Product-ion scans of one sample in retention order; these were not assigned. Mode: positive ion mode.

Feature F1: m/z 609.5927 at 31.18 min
200.952 / 2; 307.310 / 29; 308.294 / 100; 309.326 / 30; 310.310 / 99; 325.321 / 26; 327.336 / 28; 591.582 / 10

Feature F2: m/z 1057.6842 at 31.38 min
90.977 / 100; 158.964 / 75; 226.951 / 20; 853.729 / 7

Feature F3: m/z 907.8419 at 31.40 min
307.311 / 41; 308.294 / 100; 325.321 / 43; 589.566 / 27

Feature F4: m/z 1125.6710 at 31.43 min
90.977 / 92; 134.025 / 2; 158.964 / 97; 226.951 / 100; 571.471 / 2; 818.679 / 3; 853.725 / 26; 1089.101 / 3

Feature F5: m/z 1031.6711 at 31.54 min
90.977 / 100; 158.964 / 75; 226.951 / 19; 827.701 / 5

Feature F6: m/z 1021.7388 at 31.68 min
80.948 / 46; 90.977 / 15; 95.086 / 3; 188.778 / 2; 216.922 / 17; 217.018 / 100; 440.537 / 3; 547.281 / 3; 549.487 / 13; 551.502 / 3; 571.470 / 14; 573.485 / 4; 721.586 / 3; 827.709 / 92

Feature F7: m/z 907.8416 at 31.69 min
226.951 / 2; 307.311 / 40; 308.294 / 100; 325.321 / 44; 589.566 / 30

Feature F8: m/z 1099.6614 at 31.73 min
90.977 / 100; 158.964 / 92; 217.018 / 2; 226.951 / 92; 231.786 / 3; 282.178 / 2; 312.061 / 2; 477.887 / 3; 519.179 / 3; 525.886 / 3; 827.708 / 25

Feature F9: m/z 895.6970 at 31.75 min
81.071 / 2; 83.086 / 3; 88.076 / 3; 90.092 / 4; 90.977 / 2; 95.086 / 4; 116.968 / 19; 195.036 / 25; 384.325 / 3; 549.489 / 9; 551.504 / 6; 571.469 / 14; 573.482 / 7; 827.709 / 100

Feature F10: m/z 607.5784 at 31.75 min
83.086 / 2; 95.086 / 2; 97.101 / 3; 247.241 / 4; 265.254 / 4; 307.310 / 31; 308.294 / 100; 309.327 / 2; 310.310 / 9; 323.305 / 3; 324.290 / 7; 325.321 / 29; 327.336 / 2; 589.565 / 5

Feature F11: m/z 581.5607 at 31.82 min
281.295 / 28; 282.279 / 100; 299.305 / 25; 307.311 / 26; 308.294 / 95; 325.321 / 29; 563.553 / 10

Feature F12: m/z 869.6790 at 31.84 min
81.071 / 3; 83.086 / 2; 85.102 / 3; 88.076 / 4; 90.092 / 4; 95.086 / 6; 97.102 / 4; 109.101 / 4; 523.472 / 12; 545.455 / 19; 551.501 / 8; 573.483 / 7; 801.693 / 100

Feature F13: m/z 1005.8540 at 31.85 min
90.977 / 19; 158.964 / 13; 226.952 / 3; 705.589 / 87; 1005.856 / 100

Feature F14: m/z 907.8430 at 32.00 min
88.076 / 3; 226.951 / 2; 307.310 / 40; 308.294 / 100; 325.321 / 41; 571.554 / 2; 589.566 / 30; 603.532 / 2; 625.515 / 3

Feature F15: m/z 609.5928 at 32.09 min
200.952 / 2; 307.310 / 30; 308.294 / 99; 309.326 / 29; 310.310 / 100; 325.321 / 29; 327.336 / 29; 591.581 / 11

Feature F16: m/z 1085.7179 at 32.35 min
90.977 / 100; 158.964 / 66; 226.951 / 20; 881.751 / 5

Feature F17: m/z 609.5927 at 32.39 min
200.953 / 2; 307.310 / 29; 308.294 / 99; 309.326 / 27; 310.310 / 100; 325.321 / 29; 327.336 / 26; 591.582 / 11

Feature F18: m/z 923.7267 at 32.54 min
81.070 / 2; 83.086 / 3; 88.076 / 4; 90.092 / 4; 90.977 / 2; 109.101 / 3; 551.504 / 7; 573.485 / 8; 577.519 / 12; 599.501 / 16; 855.740 / 100

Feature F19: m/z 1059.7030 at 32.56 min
90.977 / 100; 158.964 / 65; 226.951 / 22; 855.740 / 5

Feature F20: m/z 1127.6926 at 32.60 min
90.977 / 90; 158.964 / 92; 226.951 / 100; 599.502 / 3; 855.738 / 22

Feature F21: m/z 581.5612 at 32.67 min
281.295 / 30; 282.279 / 100; 299.305 / 30; 307.310 / 26; 308.294 / 95; 325.321 / 24; 563.550 / 8

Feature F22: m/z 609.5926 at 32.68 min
200.952 / 2; 307.310 / 27; 308.294 / 95; 309.326 / 29; 310.310 / 100; 325.321 / 28; 327.337 / 26; 591.581 / 9

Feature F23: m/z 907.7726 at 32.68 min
81.071 / 3; 83.086 / 3; 95.086 / 6; 109.102 / 3; 121.101 / 3; 307.310 / 40; 308.294 / 100; 325.321 / 44; 577.518 / 3; 589.566 / 30; 599.499 / 5; 603.534 / 5; 625.517 / 11; 629.551 / 3; 651.532 / 4; 907.770 / 74

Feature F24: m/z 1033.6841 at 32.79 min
90.977 / 100; 158.964 / 69; 226.951 / 18; 829.725 / 2

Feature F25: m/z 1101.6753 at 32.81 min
90.977 / 97; 92.111 / 3; 158.964 / 100; 226.951 / 91; 551.498 / 3; 573.486 / 2; 829.720 / 12

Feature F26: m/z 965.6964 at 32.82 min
83.086 / 2; 85.102 / 3; 90.977 / 3; 95.086 / 4; 100.113 / 17; 105.070 / 3; 109.102 / 2; 117.070 / 2; 131.086 / 2; 226.950 / 3; 364.356 / 3; 365.359 / 4; 381.383 / 22; 382.387 / 21; 383.390 / 8; 384.327 / 21; 401.353 / 8; 551.503 / 19; 573.485 / 24; 639.958 / 2; 645.625 / 4; 646.627 / 18; 647.632 / 19; 829.567 / 3; 829.724 / 100

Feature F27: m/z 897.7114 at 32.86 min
81.071 / 2; 85.102 / 3; 88.076 / 3; 90.092 / 4; 90.977 / 3; 95.086 / 4; 109.101 / 3; 239.237 / 3; 551.502 / 19; 573.485 / 24; 824.768 / 8; 825.774 / 5; 829.724 / 100

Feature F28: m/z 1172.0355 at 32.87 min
85.102 / 2; 90.977 / 10; 95.086 / 2; 158.964 / 11; 226.951 / 7; 365.302 / 21; 551.505 / 17; 573.484 / 26; 829.724 / 100

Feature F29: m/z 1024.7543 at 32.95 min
80.949 / 28; 90.977 / 10; 92.106 / 6; 114.128 / 3; 144.865 / 3; 162.809 / 3; 216.923 / 13; 217.018 / 100; 218.022 / 13; 326.310 / 3; 551.505 / 7; 552.507 / 6; 559.103 / 3; 573.481 / 4; 574.488 / 13; 583.441 / 3; 829.723 / 4; 830.727 / 89

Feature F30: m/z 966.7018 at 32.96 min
95.086 / 4; 218.919 / 5; 226.951 / 5; 375.069 / 4; 382.387 / 14; 384.324 / 16; 385.328 / 6; 545.076 / 3; 551.298 / 4; 551.501 / 6; 552.504 / 7; 573.485 / 7; 574.487 / 18; 830.728 / 100

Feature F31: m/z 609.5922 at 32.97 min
200.952 / 2; 307.310 / 27; 308.294 / 99; 309.326 / 28; 310.310 / 100; 325.321 / 28; 327.336 / 27; 591.581 / 11

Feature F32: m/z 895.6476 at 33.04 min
81.071 / 3; 83.086 / 3; 88.076 / 100; 89.079 / 8; 95.086 / 5; 97.102 / 3; 109.101 / 3; 116.968 / 25; 195.036 / 38; 384.327 / 4; 577.517 / 6; 591.536 / 6; 599.499 / 6; 613.516 / 9; 617.552 / 3; 639.531 / 5

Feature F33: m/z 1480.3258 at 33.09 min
83.086 / 2; 85.102 / 2; 92.105 / 2; 95.086 / 3; 109.101 / 2; 239.236 / 2; 551.503 / 14; 552.508 / 8; 573.486 / 21; 574.489 / 14; 829.724 / 78; 830.728 / 100

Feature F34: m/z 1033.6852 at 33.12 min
90.977 / 100; 95.086 / 4; 158.964 / 58; 226.951 / 23; 430.106 / 2; 533.060 / 2; 774.136 / 2

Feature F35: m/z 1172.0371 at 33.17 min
365.303 / 19; 551.502 / 16; 573.486 / 18; 829.724 / 100; 923.249 / 2

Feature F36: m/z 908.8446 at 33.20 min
81.071 / 4; 83.086 / 5; 88.076 / 2; 95.086 / 5; 97.102 / 4; 100.112 / 6; 226.951 / 5; 307.310 / 46; 308.292 / 100; 309.298 / 56; 325.321 / 44; 326.324 / 24; 589.566 / 17; 590.569 / 29; 626.515 / 2; 652.536 / 2

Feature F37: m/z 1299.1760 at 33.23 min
109.101 / 7; 159.120 / 7; 238.149 / 6; 305.245 / 62; 306.247 / 12; 335.927 / 8; 369.353 / 10; 374.808 / 6; 430.921 / 6; 673.591 / 92; 674.591 / 100; 690.247 / 7; 882.824 / 8

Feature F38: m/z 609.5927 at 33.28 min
200.952 / 3; 307.310 / 28; 308.294 / 96; 309.326 / 28; 310.310 / 100; 325.321 / 29; 327.336 / 26; 591.581 / 10

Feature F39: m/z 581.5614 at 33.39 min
281.295 / 28; 282.279 / 100; 299.305 / 28; 307.310 / 25; 308.294 / 98; 325.321 / 30; 563.551 / 9

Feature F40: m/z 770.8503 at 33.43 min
90.977 / 24; 158.964 / 36; 226.951 / 100; 294.937 / 4; 362.925 / 11

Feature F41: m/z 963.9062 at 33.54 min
100.112 / 42; 117.139 / 5; 364.357 / 21; 381.383 / 100; 645.628 / 67; 662.545 / 4; 663.547 / 4

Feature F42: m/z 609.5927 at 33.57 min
200.952 / 2; 307.310 / 27; 308.294 / 99; 309.326 / 28; 310.310 / 100; 325.321 / 28; 327.336 / 29; 591.581 / 10

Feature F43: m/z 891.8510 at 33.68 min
307.310 / 39; 308.294 / 100; 309.327 / 13; 310.310 / 32; 325.321 / 41; 327.336 / 9; 589.568 / 15; 591.579 / 7

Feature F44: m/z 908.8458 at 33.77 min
95.086 / 2; 226.951 / 6; 307.310 / 46; 308.291 / 100; 309.298 / 59; 325.321 / 50; 326.324 / 30; 589.567 / 19; 590.570 / 39

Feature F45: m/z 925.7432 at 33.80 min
81.070 / 3; 85.102 / 5; 88.076 / 4; 90.092 / 3; 90.977 / 2; 95.086 / 4; 109.101 / 3; 551.504 / 7; 573.484 / 10; 579.534 / 13; 601.516 / 13; 857.755 / 100

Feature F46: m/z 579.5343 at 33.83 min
81.071 / 49; 83.086 / 35; 85.102 / 56; 92.111 / 4; 95.086 / 82; 97.102 / 28; 99.080 / 2; 99.117 / 3; 109.101 / 41; 111.117 / 12; 123.117 / 24; 125.132 / 3; 137.132 / 10; 151.148 / 3; 221.225 / 2; 239.236 / 15; 267.268 / 7; 306.988 / 2; 330.890 / 2; 365.896 / 2; 579.533 / 100

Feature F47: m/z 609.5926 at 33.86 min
200.952 / 2; 307.310 / 27; 308.294 / 97; 309.326 / 25; 310.310 / 100; 325.321 / 27; 327.336 / 27; 573.570 / 2; 591.582 / 9

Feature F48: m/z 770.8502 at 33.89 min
90.977 / 18; 158.964 / 33; 226.951 / 100; 362.926 / 13

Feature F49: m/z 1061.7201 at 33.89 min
90.977 / 100; 158.964 / 75; 226.952 / 18; 1015.326 / 2

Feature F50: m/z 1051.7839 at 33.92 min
80.949 / 16; 90.977 / 14; 216.921 / 3; 217.018 / 100; 223.914 / 3; 224.829 / 4; 226.951 / 5; 271.020 / 4; 280.928 / 3; 573.483 / 11; 579.537 / 6; 601.509 / 5; 643.689 / 3; 708.277 / 4; 752.464 / 4; 857.756 / 75

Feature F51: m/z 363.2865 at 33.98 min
90.977 / 100; 158.964 / 45; 226.951 / 5; 363.287 / 28

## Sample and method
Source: Homo sapiens
Mass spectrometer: Exactive (Thermo Scientific)
Preparation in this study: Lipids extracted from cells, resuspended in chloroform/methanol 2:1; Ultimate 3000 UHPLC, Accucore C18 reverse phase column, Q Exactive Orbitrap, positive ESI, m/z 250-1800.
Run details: strain: HepG2; treatment: palmitate; extract: chloroform/methanol; material: hepatoma cells
Data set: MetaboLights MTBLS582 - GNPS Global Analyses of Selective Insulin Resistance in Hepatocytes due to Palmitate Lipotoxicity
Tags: Homo sapiens
Accession: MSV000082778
